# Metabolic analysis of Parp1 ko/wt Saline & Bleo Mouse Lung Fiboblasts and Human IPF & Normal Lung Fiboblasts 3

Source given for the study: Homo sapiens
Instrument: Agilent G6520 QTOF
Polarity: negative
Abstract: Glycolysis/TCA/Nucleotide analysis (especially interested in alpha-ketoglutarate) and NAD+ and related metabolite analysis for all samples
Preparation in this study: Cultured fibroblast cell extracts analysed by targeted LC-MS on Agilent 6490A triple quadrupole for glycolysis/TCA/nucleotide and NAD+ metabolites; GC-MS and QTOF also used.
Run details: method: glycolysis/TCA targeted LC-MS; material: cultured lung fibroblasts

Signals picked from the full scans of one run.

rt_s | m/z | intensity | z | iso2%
1458 | 1005.969 | 8.0e2 | - | -
1459 | 176.045 | 1.0e3 | - | -
1460 | 270.878 | 1.3e3 | - | -
1460 | 156.944 | 1.1e3 | - | -
1460 | 314.904 | 7.9e2 | - | -
1462 | 281.250 | 8.1e2 | - | -
1464 | 194.939 | 7.9e2 | - | -
1465 | 230.914 | 1.1e3 | - | -
1465 | 292.892 | 1.0e3 | - | -
1466 | 248.883 | 1.2e3 | - | -
1466 | 1034.989 | 7.7e2 | - | -
1467 | 261.057 | 1.5e3 | - | -
1469 | 94.979 | 8.0e2 | - | -
1470 | 248.879 | 1.1e3 | - | -
1473 | 270.879 | 1.1e3 | - | -
1474 | 246.887 | 1.6e3 | - | -
1475 | 292.888 | 1.1e3 | - | -
1475 | 115.074 | 7.3e2 | - | -
1476 | 908.051 | 2.5e3 | 1 | -
1476 | 959.990 | 1.8e3 | 1 | -
1476 | 605.996 | 1.7e3 | - | -
1476 | 288.908 | 1.6e3 | - | -
1476 | 968.001 | 1.5e3 | - | -
1476 | 984.010 | 1.3e3 | - | -
1476 | 116.968 | 1.2e3 | - | -
1476 | 581.956 | 8.3e2 | - | -
1476 | 882.022 | 7.9e2 | - | -
1476 | 284.268 | 7.7e2 | - | -
1478 | 270.933 | 1.3e3 | - | -
1478 | 310.898 | 8.7e2 | - | -
1480 | 285.095 | 8.7e2 | - | -
1483 | 192.956 | 1.1e3 | - | -
1483 | 168.912 | 9.9e2 | - | -
1484 | 248.973 | 1.3e3 | - | -
1489 | 248.970 | 1.1e3 | - | -
1490 | 292.892 | 9.1e2 | - | -
1490 | 176.044 | 8.9e2 | - | -
1491 | 246.889 | 1.5e3 | - | -
1491 | 827.985 | 1.2e3 | - | -
1491 | 234.920 | 9.4e2 | - | -
1492 | 270.932 | 1.3e3 | - | -
1495 | 857.974 | 1.1e3 | - | -
1496 | 332.916 | 1.1e3 | - | -
1496 | 257.922 | 1.0e3 | - | -
1497 | 581.950 | 7.7e2 | - | -
1498 | 292.893 | 1.1e3 | - | -
1500 | 192.955 | 9.9e2 | - | -
1501 | 310.900 | 7.3e2 | - | -
1503 | 174.954 | 2.6e3 | - | -
1506 | 856.979 | 8.3e2 | - | -
1507 | 176.984 | 7.6e2 | - | -
1509 | 261.057 | 1.4e3 | - | -
1511 | 157.123 | 9.1e2 | - | -
1512 | 173.957 | 2.8e3 | - | -
1513 | 156.946 | 1.2e3 | - | -
1514 | 156.942 | 9.8e2 | - | -
1514 | 168.912 | 8.7e2 | - | -
1515 | 984.003 | 1.2e3 | - | -
1515 | 209.934 | 9.2e2 | - | -
1516 | 984.011 | 1.1e3 | - | -
1516 | 234.921 | 1.1e3 | - | -
1517 | 287.907 | 7.7e2 | - | -
1518 | 233.923 | 1.2e3 | - | -
1519 | 336.897 | 2.1e3 | - | -
1519 | 270.935 | 1.1e3 | - | -
1519 | 314.905 | 8.3e2 | - | -
1519 | 248.973 | 8.2e2 | - | -
1520 | 259.920 | 7.5e2 | - | -
1521 | 337.896 | 7.4e2 | - | -
1522 | 132.937 | 1.5e3 | - | -
1524 | 281.248 | 7.5e2 | - | -
1526 | 192.902 | 1.3e3 | - | -
1527 | 259.918 | 8.3e2 | - | -
1527 | 259.020 | 7.3e2 | - | -
1528 | 193.051 | 9.3e2 | - | -
1528 | 1034.989 | 7.8e2 | - | -
1528 | 248.970 | 7.8e2 | - | -
1530 | 128.034 | 8.4e2 | - | -
1531 | 314.903 | 8.3e2 | - | -
1532 | 193.054 | 8.2e2 | - | -
1533 | 192.956 | 1.0e3 | - | -
1536 | 248.883 | 9.5e2 | - | -
1536 | 314.909 | 8.3e2 | - | -
1537 | 248.971 | 8.3e2 | - | -
1538 | 256.235 | 1.1e3 | - | -
1539 | 176.983 | 8.7e2 | - | -
1541 | 168.912 | 8.2e2 | - | -
1541 | 208.072 | 7.3e2 | - | -
1543 | 330.914 | 2.0e3 | - | -
1543 | 332.912 | 9.3e2 | - | -
1546 | 270.933 | 1.1e3 | - | -
1546 | 186.972 | 7.5e2 | - | -
1547 | 156.943 | 1.2e3 | - | -
1550 | 234.918 | 1.1e3 | - | -
1550 | 755.987 | 8.0e2 | - | -
1550 | 230.913 | 7.5e2 | - | -
1551 | 312.906 | 1.6e3 | - | -
1552 | 288.910 | 1.3e3 | - | -
1552 | 332.914 | 8.5e2 | - | -
1554 | 116.966 | 9.8e2 | - | -
1556 | 233.921 | 8.9e2 | - | -
1559 | 257.923 | 1.1e3 | - | -
1561 | 984.004 | 1.1e3 | - | -
1562 | 209.933 | 1.1e3 | - | -
1563 | 306.074 | 1.0e3 | - | -
1563 | 192.952 | 9.0e2 | - | -
1564 | 234.922 | 1.1e3 | - | -
1564 | 230.914 | 9.2e2 | - | -
1565 | 233.924 | 1.2e3 | - | -
1566 | 281.248 | 7.8e2 | - | -
1567 | 176.045 | 1.1e3 | - | -
1569 | 288.908 | 1.6e3 | - | -
1569 | 306.854 | 1.0e3 | - | -
1570 | 92.927 | 7.9e2 | - | -
1571 | 292.892 | 1.2e3 | - | -
1572 | 119.135 | 1.0e3 | - | -
1572 | 310.897 | 7.8e2 | - | -
1573 | 257.925 | 1.0e3 | - | -
1574 | 332.916 | 9.3e2 | - | -
1575 | 246.892 | 1.2e3 | - | -
1575 | 209.934 | 9.4e2 | - | -
1576 | 285.099 | 1.4e3 | - | -
1576 | 155.946 | 1.4e3 | - | -
1576 | 246.889 | 1.4e3 | - | -
1576 | 882.023 | 7.9e2 | - | -
1578 | 332.912 | 9.3e2 | - | -
1579 | 171.102 | 7.4e2 | - | -
1580 | 256.237 | 9.3e2 | - | -
1580 | 128.035 | 9.0e2 | - | -
1581 | 314.906 | 1.1e3 | - | -
1584 | 286.910 | 2.8e3 | - | -
1585 | 152.939 | 8.5e2 | - | -
1587 | 259.919 | 7.5e2 | - | -
1588 | 116.968 | 1.1e3 | - | -
1588 | 192.901 | 9.9e2 | - | -
1590 | 257.921 | 9.5e2 | - | -
1590 | 857.968 | 7.3e2 | - | -
1591 | 193.053 | 1.0e3 | - | -
1591 | 325.015 | 7.9e2 | - | -
1591 | 270.877 | 7.7e2 | - | -
1593 | 249.036 | 1.9e3 | - | -
1594 | 306.075 | 9.3e2 | - | -
1596 | 1062.017 | 3.3e3 | 1 | -
1596 | 1010.024 | 8.6e2 | - | -
1598 | 194.939 | 7.9e2 | - | -
1600 | 292.890 | 1.2e3 | - | -
1607 | 174.955 | 2.8e3 | - | -
1607 | 246.886 | 1.1e3 | - | -
1607 | 176.043 | 9.6e2 | - | -
1608 | 959.969 | 9.2e2 | - | -
1608 | 257.821 | 7.4e2 | - | -
1609 | 270.880 | 8.6e2 | - | -
1610 | 984.011 | 1.0e3 | - | -
1612 | 136.936 | 2.7e3 | - | -
1612 | 192.903 | 7.8e2 | - | -
1613 | 343.072 | 1.2e3 | - | -
1613 | 246.890 | 1.0e3 | - | -
1613 | 241.216 | 8.0e2 | - | -
1613 | 1063.023 | 7.5e2 | - | -
1615 | 1010.018 | 8.1e2 | - | -
1616 | 116.969 | 1.0e3 | - | -
1616 | 156.988 | 9.3e2 | - | -
1618 | 119.135 | 9.1e2 | - | -
1620 | 248.044 | 7.7e2 | - | -
1622 | 192.902 | 1.0e3 | - | -
1623 | 984.008 | 1.1e3 | - | -
1625 | 143.107 | 9.1e2 | - | -
1626 | 193.053 | 1.3e3 | - | -
1626 | 208.071 | 1.2e3 | - | -
1626 | 525.663 | 1.0e3 | 2 | -
1630 | 433.294 | 9.3e2 | - | -
1630 | 192.956 | 7.3e2 | - | -
1631 | 281.249 | 1.5e3 | - | -
1631 | 156.944 | 1.3e3 | - | -
1631 | 487.282 | 1.2e3 | 1 | 67
1634 | 253.217 | 1.2e3 | - | -
1634 | 265.147 | 9.5e2 | - | -
1635 | 235.180 | 2.2e3 | - | -
1635 | 279.231 | 9.7e2 | - | -
1636 | 241.217 | 2.1e3 | 1 | -
1637 | 351.219 | 1.0e3 | - | -
1637 | 271.156 | 8.0e2 | - | -
1638 | 176.985 | 7.7e2 | - | -
1639 | 311.168 | 3.0e3 | - | -
1641 | 284.266 | 1.1e3 | - | -
1641 | 325.181 | 9.4e2 | - | -
1641 | 209.933 | 7.5e2 | - | -
1642 | 255.821 | 9.2e2 | - | -
1644 | 939.996 | 7.7e2 | - | -
1644 | 292.892 | 7.5e2 | - | -
1646 | 134.894 | 7.7e2 | - | -
1646 | 249.161 | 7.3e2 | - | -
1647 | 174.987 | 8.8e2 | - | -
1649 | 721.481 | 9.3e2 | - | -
1649 | 959.512 | 9.1e2 | - | -
1649 | 121.032 | 7.8e2 | - | -
1650 | 433.290 | 8.2e2 | - | -
1652 | 208.069 | 9.9e2 | - | -
1653 | 258.920 | 9.8e2 | - | -
1653 | 969.011 | 7.4e2 | - | -
1654 | 285.097 | 1.4e3 | - | -
1655 | 210.929 | 2.5e3 | - | -
1655 | 838.556 | 7.8e2 | - | -
1656 | 673.479 | 2.9e3 | - | -
1656 | 675.490 | 7.5e2 | - | -
1657 | 646.452 | 1.4e3 | - | -
1657 | 234.924 | 8.0e2 | - | -
1658 | 701.509 | 1.3e3 | 1 | -
1658 | 1008.005 | 8.6e2 | - | -
1658 | 130.086 | 8.1e2 | - | -
1659 | 647.463 | 2.6e3 | - | -
1659 | 723.493 | 2.6e3 | - | -
1659 | 788.541 | 1.7e3 | - | -
1659 | 171.137 | 1.1e3 | - | -
1659 | 271.158 | 8.6e2 | - | -
1659 | 959.522 | 8.5e2 | - | -
1659 | 339.033 | 8.4e2 | - | -
1660 | 834.526 | 9.2e2 | - | -
1660 | 171.100 | 8.8e2 | - | -
1660 | 325.020 | 8.6e2 | - | -
1662 | 305.020 | 7.3e2 | - | -
1663 | 695.464 | 1.5e3 | - | -
1663 | 648.465 | 1.2e3 | - | -
1663 | 132.937 | 8.9e2 | - | -
1664 | 645.448 | 2.8e3 | - | -
1664 | 672.467 | 8.1e2 | - | -
1665 | 699.493 | 1.1e3 | - | -
1665 | 886.551 | 8.3e2 | 1 | -
1667 | 305.024 | 9.1e2 | - | -
1667 | 697.475 | 8.8e2 | - | -
1668 | 351.217 | 7.6e2 | - | -
1668 | 194.905 | 7.4e2 | - | -
1669 | 748.520 | 1.3e3 | 1 | -
1669 | 746.507 | 1.2e3 | - | -
1669 | 246.886 | 7.9e2 | - | -
1670 | 719.469 | 1.3e3 | - | -
1670 | 789.545 | 9.3e2 | - | -
1671 | 176.045 | 1.4e3 | - | -
1671 | 423.091 | 9.6e2 | - | -
1672 | 984.002 | 1.7e3 | - | -
1672 | 747.512 | 1.5e3 | - | -
1672 | 671.462 | 1.4e3 | - | -
1672 | 885.547 | 1.4e3 | - | -
1672 | 581.960 | 1.2e3 | - | -
1672 | 674.484 | 1.1e3 | - | -
1672 | 728.992 | 9.7e2 | - | -
1672 | 345.086 | 7.5e2 | - | -
1672 | 812.539 | 7.4e2 | - | -
1673 | 810.528 | 1.1e3 | - | -
1673 | 325.015 | 8.6e2 | - | -
1673 | 738.508 | 8.1e2 | - | -
1674 | 725.507 | 1.1e3 | - | -
1674 | 263.055 | 8.7e2 | - | -
1675 | 265.146 | 9.6e2 | - | -
1675 | 769.528 | 8.8e2 | - | -
1676 | 767.534 | 8.7e2 | - | -
1676 | 258.922 | 8.6e2 | - | -
1677 | 790.552 | 1.3e3 | 1 | -
1677 | 325.019 | 8.5e2 | - | -
1677 | 700.509 | 8.2e2 | - | -
1677 | 1034.981 | 7.7e2 | - | -
1678 | 722.505 | 1.4e3 | - | -
1678 | 339.030 | 9.0e2 | - | -
1679 | 721.489 | 1.4e3 | - | -
1679 | 199.169 | 7.4e2 | - | -
1680 | 115.076 | 1.1e3 | - | -
1681 | 116.968 | 9.1e2 | - | -
1682 | 294.179 | 7.8e2 | - | -
1682 | 250.980 | 7.3e2 | - | -
1683 | 770.530 | 8.1e2 | - | -
1683 | 271.155 | 7.6e2 | - | -
1684 | 325.015 | 9.5e2 | - | -
1685 | 769.528 | 8.8e2 | - | -
1686 | 134.894 | 1.2e3 | - | -
1687 | 121.034 | 7.7e2 | - | -
1688 | 171.102 | 7.4e2 | - | -
1689 | 794.556 | 1.6e3 | - | -
1690 | 249.034 | 3.3e3 | - | -
1690 | 132.938 | 9.3e2 | - | -
1691 | 766.529 | 1.6e3 | - | -
1691 | 288.908 | 8.3e2 | - | -
1692 | 768.531 | 1.9e3 | - | -
1692 | 279.229 | 8.4e2 | - | -
1694 | 792.568 | 1.9e3 | 1 | -
1696 | 263.050 | 1.1e3 | - | -
1696 | 770.532 | 7.7e2 | - | -
1697 | 265.147 | 1.0e3 | - | -
1697 | 769.532 | 9.0e2 | - | -
1697 | 844.609 | 8.1e2 | - | -
1697 | 312.171 | 7.5e2 | - | -
1697 | 746.510 | 7.5e2 | - | -
1698 | 293.177 | 2.2e3 | - | -
1698 | 795.559 | 7.5e2 | - | -
1699 | 208.070 | 1.2e3 | - | -
1699 | 325.021 | 9.5e2 | - | -
1699 | 174.987 | 7.8e2 | - | -
1700 | 345.087 | 8.4e2 | - | -
1701 | 274.051 | 1.2e3 | - | -
1701 | 284.266 | 1.1e3 | - | -
1701 | 572.479 | 1.1e3 | 1 | -
1702 | 279.232 | 7.8e2 | - | -
1704 | 241.214 | 1.8e3 | - | -
1704 | 128.033 | 1.3e3 | - | -
1704 | 121.030 | 1.1e3 | - | -
1704 | 330.917 | 7.8e2 | - | -
1706 | 750.537 | 1.2e3 | - | -
1707 | 227.201 | 1.3e3 | - | -
1707 | 263.049 | 1.0e3 | - | -
1708 | 856.979 | 9.1e2 | - | -
1710 | 305.020 | 9.8e2 | - | -
1710 | 176.985 | 9.2e2 | - | -
1710 | 258.920 | 8.8e2 | - | -
1710 | 724.985 | 8.7e2 | 1 | -
1711 | 171.102 | 9.2e2 | - | -
1712 | 248.043 | 1.2e3 | - | -
1712 | 697.468 | 8.2e2 | - | -
1712 | 274.050 | 8.0e2 | - | -
1713 | 284.267 | 1.2e3 | - | -
1713 | 325.017 | 1.1e3 | - | -
1713 | 263.052 | 9.0e2 | - | -
1714 | 194.906 | 1.1e3 | - | -
1714 | 246.889 | 7.7e2 | - | -
1715 | 130.086 | 7.3e2 | - | -
1716 | 572.479 | 1.0e3 | - | -
1717 | 208.071 | 1.3e3 | - | -
1718 | 286.909 | 1.5e3 | - | -
1720 | 249.032 | 3.1e3 | - | -
1721 | 983.991 | 1.7e3 | - | -
1721 | 271.154 | 7.6e2 | - | -
1722 | 177.039 | 9.4e2 | - | -
1722 | 199.169 | 8.3e2 | - | -
1723 | 173.958 | 9.8e2 | - | -
1723 | 325.021 | 7.5e2 | - | -
1724 | 174.954 | 1.1e3 | - | -
1725 | 143.107 | 1.2e3 | - | -
1725 | 171.101 | 8.6e2 | - | -
1726 | 174.991 | 7.5e2 | - | -
1727 | 265.147 | 1.1e3 | - | -
1729 | 248.044 | 9.9e2 | - | -
1729 | 680.569 | 9.9e2 | - | -
1729 | 192.956 | 7.4e2 | - | -
1732 | 235.180 | 1.8e3 | - | -
1732 | 223.021 | 8.5e2 | - | -
1732 | 299.003 | 8.1e2 | - | -
1733 | 647.461 | 1.1e3 | - | -
1735 | 325.183 | 1.2e3 | - | -
1735 | 792.569 | 1.0e3 | - | -
1736 | 263.050 | 1.1e3 | - | -
1736 | 325.015 | 9.1e2 | - | -
1737 | 755.983 | 1.1e3 | - | -
1737 | 1034.998 | 8.1e2 | - | -
1738 | 274.050 | 1.1e3 | - | -
1739 | 241.216 | 2.0e3 | - | -
1739 | 305.021 | 7.6e2 | - | -
1740 | 194.905 | 1.0e3 | - | -
1741 | 710.467 | 8.1e2 | - | -
1742 | 232.924 | 2.4e3 | - | -
1742 | 725.498 | 1.2e3 | 2 | -
1743 | 253.219 | 9.1e2 | - | -
1744 | 176.984 | 9.5e2 | - | -
1745 | 847.650 | 7.3e2 | - | -
1745 | 303.229 | 7.3e2 | - | -
1746 | 143.106 | 1.6e3 | - | -
1747 | 605.996 | 1.9e3 | - | -
1747 | 286.911 | 1.2e3 | - | -
1747 | 194.909 | 8.9e2 | - | -
1748 | 647.465 | 7.9e2 | - | -
1750 | 265.146 | 9.8e2 | - | -
1751 | 724.490 | 1.7e3 | 2 | -
1751 | 325.018 | 7.5e2 | - | -
1751 | 347.008 | 7.3e2 | - | -
1752 | 210.929 | 2.2e3 | - | -
1753 | 680.573 | 1.0e3 | - | -
1754 | 248.041 | 1.2e3 | - | -
1754 | 173.956 | 9.6e2 | - | -
1756 | 171.137 | 1.5e3 | - | -
1756 | 177.039 | 7.9e2 | - | -
1759 | 129.092 | 7.4e2 | - | -
1760 | 711.974 | 8.0e2 | - | -
1760 | 258.922 | 7.9e2 | - | -
1761 | 279.232 | 7.4e2 | - | -
1761 | 156.989 | 7.3e2 | - | -
1763 | 128.034 | 1.3e3 | - | -
1764 | 284.267 | 1.6e3 | - | -
1764 | 792.573 | 7.8e2 | - | -
1764 | 656.567 | 7.3e2 | - | -
1765 | 1008.001 | 1.1e3 | - | -
1765 | 174.989 | 7.9e2 | - | -
1766 | 176.044 | 1.9e3 | - | -
1766 | 130.085 | 7.3e2 | - | -
1767 | 983.999 | 1.9e3 | - | -
1767 | 232.923 | 1.9e3 | - | -
1767 | 305.023 | 8.8e2 | - | -
1767 | 999.017 | 7.5e2 | - | -
1768 | 263.052 | 1.0e3 | - | -
1768 | 978.975 | 1.0e3 | - | -
1768 | 710.469 | 7.7e2 | - | -
1769 | 299.003 | 9.1e2 | - | -
1770 | 725.501 | 1.1e3 | - | -
1770 | 325.022 | 8.0e2 | - | -
